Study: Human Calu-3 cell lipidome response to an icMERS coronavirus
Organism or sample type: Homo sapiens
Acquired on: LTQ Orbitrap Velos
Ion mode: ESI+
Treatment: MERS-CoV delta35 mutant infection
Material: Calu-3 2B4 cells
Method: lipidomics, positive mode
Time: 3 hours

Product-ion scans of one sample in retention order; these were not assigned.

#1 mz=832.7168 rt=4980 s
183.9650 100
184.8344 5
186.2026 2
266.9152 2
268.1943 2
281.0059 3
319.2258 2
341.0555 3
355.1439 9
415.4378 2
429.2161 2
450.2703 2
478.4410 4
500.5157 3
506.7334 2
552.4158 2
561.6602 5
576.7390 2
600.6066 2
633.7556 3
677.7699 2
708.7913 2
729.5239 2
750.1889 2
755.7809 2
772.7703 6
773.6519 18
774.6964 8
780.1590 3
789.7673 2
796.8406 4
797.6914 4
801.1834 2
814.7135 23
815.9727 3
824.3238 2

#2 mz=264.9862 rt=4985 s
95.0851 3
97.1008 2
109.1007 3
111.1164 2
121.1015 1
123.1168 2
125.9357 1
135.1164 2
149.1326 2
163.1476 1
177.0908 1
207.0039 1
221.9924 7
222.9765 100
223.9779 82
224.9787 24
241.9866 2
247.1681 1
247.2421 7
247.9721 2
264.9866 83

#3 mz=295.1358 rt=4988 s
95.0851 36
109.1010 60
115.8988 30
123.0800 53
138.0002 100
179.0268 93
180.9163 48
207.0992 92
222.9702 30
234.1653 29
237.1087 72
248.7361 30
257.0809 31
277.1955 48

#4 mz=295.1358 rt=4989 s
96.9329 4
106.9341 3
123.0710 8
137.0677 3
149.1141 2
151.1183 5
155.0642 4
165.0146 5
175.1765 4
177.1494 5
179.1101 7
181.0723 3
185.1302 3
197.1179 2
199.1755 3
206.1424 3
209.1633 3
217.0341 2
218.1678 5
219.0955 3
221.1869 3
222.1189 2
222.9445 3
225.1411 6
235.1561 22
237.1471 12
238.1456 4
249.2932 7
251.1966 4
259.2336 6
260.1907 3
263.2802 6
267.2979 8
273.2507 4
277.1895 100
278.2304 20

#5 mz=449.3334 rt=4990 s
85.0892 15
99.1170 8
141.0494 33
142.1199 33
143.1417 12
147.0103 4
149.0286 7
150.0445 4
153.0675 4
243.2581 3
259.1855 5
289.1504 22
290.2727 28
291.1676 34
301.2021 4
303.3111 5
307.3647 7
308.1749 15
309.3275 17
312.1801 3
337.3606 6
347.2256 6
361.2969 6
363.7191 6
367.3017 4
368.1518 8
379.3145 5
387.4623 5
389.3544 20
391.3130 12
405.4772 8
407.4647 5
431.4169 100
432.4126 26
433.3083 6
435.5344 4

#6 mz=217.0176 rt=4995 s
57.9926 2
83.0839 3
111.0732 26
114.0066 7
121.0398 4
123.0251 2
129.9220 4
134.9788 4
155.0409 23
157.0590 60
161.9189 4
173.0955 47
175.0286 15
176.0335 12
182.0983 6
199.1757 100
213.1096 3

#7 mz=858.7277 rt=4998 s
183.9719 100
185.0408 2
456.2716 2
474.3161 2
492.6925 2
506.5480 1
514.4156 1
550.8414 1
551.5046 1
552.1240 1
566.0499 2
573.7611 2
594.7418 1
601.1198 1
601.8110 2
602.4722 4
633.2812 1
659.7156 1
660.5419 2
675.6025 2
691.7545 1
694.7038 2
696.5157 1
753.1734 2
771.5036 1
773.7595 2
795.8614 2
796.8488 1
798.9183 6
799.7815 7
800.9164 4
815.5396 3
822.7629 1
827.7847 1
840.7550 19
841.6435 8

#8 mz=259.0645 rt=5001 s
80.9163 32
106.9725 17
111.0484 7
125.1106 12
134.9620 12
149.0437 17
155.1154 18
156.1248 18
156.9455 100
159.1143 9
160.9515 35
162.9305 22
169.1857 20
171.0989 15
174.0658 37
175.9345 9
177.2158 36
177.9929 14
181.0466 4
185.0645 42
189.1120 16
198.1325 14
199.0307 51
203.1314 55
214.2221 8
216.0396 31
217.0988 69
229.1952 16
241.1693 59
242.1181 83

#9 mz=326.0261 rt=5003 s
114.1520 6
121.0506 6
134.9738 3
150.9709 4
154.1046 2
162.0569 6
175.0667 5
178.0173 3
181.9202 2
183.0564 9
192.1622 2
199.1586 2
210.1673 3
232.0823 6
235.1414 4
238.2514 4
241.0790 5
243.7792 4
248.1631 2
251.1024 4
252.3039 10
263.2928 6
265.1863 2
266.0083 58
266.9070 26
268.1137 6
272.0957 3
280.2463 7
282.3396 4
283.1937 6
291.2258 8
292.3506 3
298.1068 4
307.2348 13
308.2383 100
309.1572 14

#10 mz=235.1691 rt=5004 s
99.0795 2
108.0344 2
110.9613 2
113.0387 5
125.0383 3
147.0498 3
150.1111 5
156.9822 1
161.1377 2
165.1813 7
175.1297 20
177.1081 17
179.1962 9
180.0286 10
191.9816 4
193.0219 100
194.1511 3
207.1115 5
217.1822 45
218.0620 2
219.1737 2

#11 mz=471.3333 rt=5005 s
134.8557 9
180.1688 8
209.2549 11
211.1811 8
221.1328 7
235.0930 9
259.0934 7
267.1206 13
270.2554 7
271.2032 21
283.3165 13
287.0799 8
289.0014 10
295.2686 8
309.3200 12
313.2700 9
325.2055 8
329.3449 6
330.2621 27
337.1996 6
359.2545 7
361.2498 7
383.2674 22
385.8570 29
387.0369 18
397.3226 19
411.2914 37
412.2738 14
413.3074 23
426.4190 7
427.3013 6
435.4489 11
441.8134 8
443.4251 7
453.3224 100
454.3482 45

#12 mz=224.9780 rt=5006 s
94.8958 1
97.1202 2
112.0146 2
113.1100 16
115.0807 3
123.0567 29
123.9425 3
125.0300 2
140.9735 2
147.0789 11
151.0786 13
153.1892 15
154.9311 9
161.1124 4
164.0670 4
167.0693 8
171.1508 2
179.0906 26
182.0942 11
183.1649 58
184.0014 19
189.2369 9
197.1312 8
206.2298 5
207.1961 100
209.1377 6
210.0739 7

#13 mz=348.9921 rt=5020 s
109.1485 5
111.0259 8
135.0752 6
147.1497 3
152.1033 4
153.0719 4
161.9917 3
167.1514 8
173.0571 6
174.1193 5
177.1558 9
193.1671 5
195.0674 15
202.9399 3
206.0021 6
207.1051 7
211.1826 6
219.2481 6
231.2045 9
233.1984 5
235.0929 6
243.2706 7
247.2832 6
249.1121 8
266.9682 18
288.2009 7
289.1096 12
291.1099 14
303.3593 13
305.2715 8
307.2071 23
313.3029 13
314.9856 4
331.2964 100
332.2046 17
337.0998 5

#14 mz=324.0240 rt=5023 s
97.0890 5
100.9370 6
123.0194 12
132.9699 4
153.0648 5
161.1246 4
175.1492 7
179.1852 17
179.9403 26
182.1648 5
184.0987 5
187.0469 5
194.1439 7
195.0115 4
205.1356 4
210.2575 7
224.0975 8
225.1558 7
238.9783 13
240.0404 4
241.9014 5
247.1543 10
261.1922 7
263.3288 13
264.0904 82
264.9772 23
266.0445 25
267.0291 13
278.2020 9
282.2141 27
289.3130 14
296.0908 5
304.2510 10
305.2805 56
306.2247 100
307.1859 28

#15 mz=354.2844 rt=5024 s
97.0884 1
102.9574 100
151.0522 1
152.1097 1
167.0805 2
175.0437 66
175.9303 1
183.0433 1
194.2478 1
208.2206 1
221.1730 2
266.1311 2
269.2250 4
275.2581 1
293.2088 1
294.2946 6
295.0004 2
312.2673 2
318.3786 3
327.7585 1
336.2309 23
337.2415 36

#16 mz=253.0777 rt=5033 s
59.0305 1
95.1207 3
97.1032 2
109.1100 1
123.0594 3
133.0668 2
139.0125 2
149.1069 1
151.0539 6
161.2072 2
162.1086 2
165.1089 2
169.0154 10
175.1160 1
177.1803 3
178.1258 2
179.2137 6
183.1282 2
189.1011 4
191.1879 3
193.0113 77
193.9725 2
195.1349 11
196.1280 12
197.1822 3
199.1503 2
207.2202 8
209.0230 3
209.9598 2
210.9939 100
217.1780 13
218.0576 2
235.1475 75
236.2898 3
238.1915 2

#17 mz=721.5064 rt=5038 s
184.0067 42
185.1933 10
352.3008 19
397.3732 11
416.3693 10
447.3810 13
453.2850 10
483.5038 18
493.4629 36
499.7092 10
503.8698 20
519.2935 10
537.4875 12
573.6198 19
574.3694 16
576.9232 14
580.6696 15
581.4608 10
583.1593 12
591.4588 10
592.6157 10
597.6542 29
614.7632 13
619.1877 13
620.2277 11
637.2910 13
639.2052 25
647.8510 21
658.9266 14
659.6238 13
661.6915 74
662.8649 23
663.6072 25
693.7271 20
703.1158 51
703.7778 100

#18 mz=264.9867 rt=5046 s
95.0850 2
97.1009 2
109.1009 2
111.0810 1
111.1164 1
121.1006 1
123.1160 2
125.9358 2
135.1171 2
137.1314 1
149.1322 1
177.0908 1
221.9927 7
222.9766 100
223.9778 80
224.9787 26
241.9869 2
247.1661 2
247.2419 8
247.9713 2
264.9866 78

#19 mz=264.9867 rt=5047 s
109.1180 4
110.9909 4
121.1072 4
123.0585 7
125.0044 4
132.9897 5
135.0961 5
136.9790 11
138.1018 2
139.0734 3
141.1014 3
149.0317 6
151.1423 6
153.1464 2
155.2017 4
163.1991 5
167.1068 2
179.1565 7
179.8540 2
181.1931 3
182.1205 5
187.1732 4
189.1709 2
191.1188 5
193.1081 3
205.1160 16
207.1401 4
209.2633 5
219.1812 2
221.1442 3
222.9072 5
229.0637 4
237.2419 3
246.2054 3
247.2230 100
248.1077 9

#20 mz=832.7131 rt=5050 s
184.0090 100
184.9593 4
262.3098 2
355.1896 10
371.3234 2
452.5405 3
465.7591 2
481.4605 4
497.5909 2
535.6989 4
552.6741 3
561.7183 4
573.6713 6
576.5834 4
592.7527 3
647.9496 3
650.4022 2
655.7219 2
682.6069 3
715.0035 4
728.3465 3
744.9453 4
745.5779 3
747.5659 17
751.5598 2
770.8762 3
772.9827 17
773.6325 17
774.6018 8
775.7258 4
779.7502 3
789.7854 3
796.6147 3
814.8810 13
815.8873 7
824.9357 4

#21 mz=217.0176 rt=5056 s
114.1281 2
115.0230 5
155.0124 39
157.1016 97
157.9681 9
160.0007 6
173.1768 30
175.1345 10
181.0720 5
199.1249 100
200.0696 13

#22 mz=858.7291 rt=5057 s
184.0070 100
185.1490 2
196.1313 2
355.2896 2
458.9250 1
516.5981 2
561.5930 1
573.5319 2
574.9474 2
575.6640 2
594.7445 4
600.6914 4
601.5475 2
602.5497 3
652.6008 2
655.6325 2
673.8959 2
676.1105 1
703.5383 1
707.6729 3
712.2676 3
756.8409 1
759.6836 3
772.6833 1
773.5332 4
774.1871 1
785.8367 1
789.6264 3
798.9612 6
799.6592 6
800.8499 3
814.6389 2
827.0157 3
840.1129 2
841.0021 13
841.8432 5

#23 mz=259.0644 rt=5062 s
121.8706 11
123.0831 10
125.1659 5
131.9386 9
151.1786 15
155.1412 5
157.0622 6
159.1155 21
161.0952 8
163.0440 7
175.0821 12
182.1041 4
184.0858 6
189.1676 8
197.1693 10
199.1154 44
200.1145 19
201.0924 14
216.0941 15
217.2108 69
224.2033 22
229.9408 17
231.1805 16
241.0288 100
241.9560 19

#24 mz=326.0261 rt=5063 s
109.1107 4
153.1751 8
154.9203 4
161.9982 3
179.1334 3
193.1693 6
193.9822 8
206.2045 7
208.2432 3
230.1721 3
232.1733 3
233.1991 5
235.1912 8
242.1479 6
244.0638 10
247.0731 7
249.1590 10
252.2633 5
254.1657 4
263.1661 3
265.9649 100
267.0484 26
268.0768 11
269.0817 3
273.3296 5
280.3185 11
281.3228 6
283.2207 17
284.2546 14
290.2153 8
291.3395 14
292.2466 3
307.3303 19
308.3227 79
309.2616 41
316.2823 4

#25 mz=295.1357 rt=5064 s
123.0802 47
133.9105 24
138.0004 64
155.9966 23
179.0267 100
207.0991 47
211.2356 24
235.1753 29
236.0829 20
237.0568 32
237.1082 28
267.8727 29
277.1375 43
277.2113 42

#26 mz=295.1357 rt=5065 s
99.0231 2
109.1164 4
113.1229 2
123.0640 12
125.1034 2
127.1361 6
137.1296 3
140.9092 1
157.1642 2
169.1088 4
177.0449 4
178.0902 2
179.1428 17
181.0482 1
183.2032 4
185.1559 5
189.8447 4
193.1317 6
195.1193 3
202.2070 3
209.1815 4
211.2221 2
217.1275 2
221.1671 4
225.2098 2
234.2603 1
235.2020 17
236.0764 4
237.2034 12
239.1827 7
251.2191 10
253.2862 9
254.2132 3
259.2852 17
277.2201 100
278.1824 19

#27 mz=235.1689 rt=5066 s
69.0439 3
80.9806 1
95.0618 4
113.0785 2
125.0602 2
133.0752 2
134.9891 2
138.0819 8
147.1344 8
149.0302 6
153.1604 2
161.0400 7
163.0503 7
175.0985 16
177.1649 5
179.1252 3
180.1961 3
189.1767 8
190.2106 5
192.9585 100
194.2428 2
203.1720 2
205.2479 4
207.0876 17
217.1934 34
218.2431 9

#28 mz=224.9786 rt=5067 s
81.0660 8
97.0331 4
101.0262 1
107.1034 2
109.0994 5
111.1003 5
123.1377 13
124.0169 4
137.0445 9
139.1634 3
140.9749 5
142.0888 4
149.1779 5
150.1418 4
151.0803 6
161.1748 2
167.0843 3
168.1613 15
169.0505 4
179.1945 18
183.1458 15
184.1062 13
187.0664 4
189.2249 6
193.1216 5
197.1768 3
207.2052 100
208.1803 6
209.1816 3
216.0859 13

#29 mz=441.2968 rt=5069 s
137.0716 4
177.1845 5
191.0863 4
209.2312 4
213.1198 7
245.1461 4
253.2328 9
255.2128 5
267.1703 8
269.2335 13
270.1711 4
279.2296 6
283.2483 14
295.3373 4
311.2492 20
315.2397 23
320.3302 4
325.1712 6
335.3346 4
337.7632 4
342.4153 4
353.3398 7
356.1828 6
359.3117 13
367.1219 16
379.3713 5
381.3203 59
382.3211 12
383.3459 21
385.4149 5
387.4387 7
399.3652 7
405.6638 4
409.4377 4
423.3691 100
424.4673 34

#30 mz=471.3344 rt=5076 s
209.1072 12
237.0561 11
265.0648 15
267.1810 20
270.2687 17
271.2475 17
289.0422 12
297.2547 15
301.0771 13
302.0860 9
327.2907 17
329.1897 24
330.2120 11
331.3522 14
355.2626 15
357.2894 9
369.1608 17
371.3781 12
383.2980 26
386.1771 28
387.3899 15
389.0014 9
393.4404 11
394.4547 9
395.2863 15
397.3713 25
411.3190 58
412.2195 39
413.3665 49
429.0806 11
435.3361 41
443.4472 10
452.2893 12
453.3615 100
454.2592 58
455.6748 11

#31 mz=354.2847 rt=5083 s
102.9830 100
163.1800 2
175.0870 59
175.8625 2
186.0895 1
197.1852 2
201.1209 1
221.2787 1
267.0503 1
269.2148 2
280.2728 2
282.0877 1
285.1178 2
294.2781 6
295.2688 2
296.1674 2
297.1436 2
308.2012 1
310.2420 2
336.3722 20
337.2579 38
344.9882 2

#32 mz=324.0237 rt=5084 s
110.9659 7
123.0869 5
124.0375 6
128.0310 3
157.1594 4
164.1710 4
180.0723 14
193.1112 4
210.1279 9
211.0241 4
224.9825 5
226.1301 10
236.1376 8
237.0053 5
239.0551 15
240.0764 4
243.2521 6
251.0811 3
261.1175 4
263.2097 15
264.0617 58
265.0009 6
266.2305 11
267.1651 8
278.3067 7
282.0374 7
287.3591 4
288.2938 8
289.3210 8
295.2317 6
296.7541 3
302.2306 4
305.3128 22
306.2507 100
307.3210 25
315.1777 3

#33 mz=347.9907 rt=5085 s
81.0555 13
125.1529 8
133.0335 17
151.0114 7
161.1127 10
181.0545 8
183.0631 4
190.9318 14
195.1364 4
203.2598 7
207.1473 16
209.0608 5
232.1730 7
241.0675 4
243.1830 15
249.1522 5
261.0992 5
264.0219 13
267.1288 33
279.2831 6
289.2312 15
290.0596 12
291.1768 29
293.2389 4
303.1914 11
304.2234 8
305.3411 9
307.2816 19
313.3510 10
314.3098 17
320.0758 7
321.1401 24
330.7473 44
331.3817 100
332.2190 13
340.7953 18

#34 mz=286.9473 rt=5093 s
104.9920 100
124.9992 5
171.1779 2
171.1857 2
177.0672 40
213.1090 5
213.8717 3
232.2484 4
236.2489 3

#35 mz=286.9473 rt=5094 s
104.9667 100
113.1330 10
119.0952 24
124.9735 3
126.9721 18
134.9713 4
137.9592 6
139.0650 6
141.1858 6
145.0269 4
147.0982 8
150.1510 7
154.2014 20
155.1053 21
159.0528 10
161.1900 5
162.0301 6
171.0622 7
174.1152 11
177.0106 8
179.2243 3
187.2133 8
191.0130 14
197.1634 12
203.0046 6
205.0876 46
213.1701 32
226.9865 65
228.9693 19
231.2021 10
244.1093 13
245.1206 9
252.1898 5
257.2740 7
268.2595 29
269.2422 82

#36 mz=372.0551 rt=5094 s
104.9920 6
120.9814 2
133.0877 1
138.9929 2
162.0070 2
176.8152 1
187.8756 2
228.9011 100
249.8177 1
283.2637 2
297.9838 2
314.0019 3
315.0107 30
324.0086 1

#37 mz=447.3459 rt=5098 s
83.0758 1
85.0293 23
99.0127 19
141.0528 74
148.9306 6
166.9427 2
287.0541 2
289.0552 100
307.1535 35
387.3367 1
389.2577 1
403.4005 1
429.3996 6
431.1258 4

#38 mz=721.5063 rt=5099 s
169.0838 10
184.0093 87
307.1312 16
309.2392 15
326.1213 13
443.1907 18
475.5228 13
483.6606 12
551.4885 15
553.5110 9
557.5144 8
565.5367 11
575.6205 21
577.2654 11
594.5889 10
597.5396 14
632.5602 12
633.5404 10
636.1333 28
637.3674 18
638.4497 11
639.3598 31
647.5726 10
658.5161 11
659.6884 22
661.5939 79
663.6292 18
665.2083 14
677.6170 12
685.7753 22
686.6901 27
691.6786 13
702.6474 24
703.6860 100
704.8561 38
721.5157 92

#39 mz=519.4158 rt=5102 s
137.0628 4
225.0558 6
275.1082 3
295.1922 3
319.3358 4
348.3258 3
357.1814 5
359.2469 3
363.2556 3
365.3632 3
389.1363 5
391.4810 3
394.2572 3
396.0037 3
413.0035 5
434.1042 15
435.2160 6
437.2390 10
442.2952 3
445.5435 6
447.4126 5
459.4030 24
460.8080 8
462.3820 4
469.4264 9
473.5620 4
475.5085 4
477.6744 5
483.5201 3
491.4356 4
497.9345 3
501.6046 100
502.4457 20
503.3015 9
508.3792 5
510.5909 3

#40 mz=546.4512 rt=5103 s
123.0846 5
133.0206 6
183.9441 6
328.1520 5
335.3804 14
364.1645 5
382.4346 6
383.2242 8
403.1268 6
405.9827 12
413.3776 10
415.2874 11
428.2781 6
433.4340 5
441.0987 9
447.3981 39
455.1696 7
458.4652 10
460.9885 14
462.4926 5
472.4666 13
473.3637 11
485.5222 7
486.3318 24
487.2002 11
488.2453 20
489.4584 9
502.3906 8
503.3530 7
524.8089 6
527.8930 8
528.5172 58
529.4755 100
530.5407 13
533.3432 7
538.8953 9
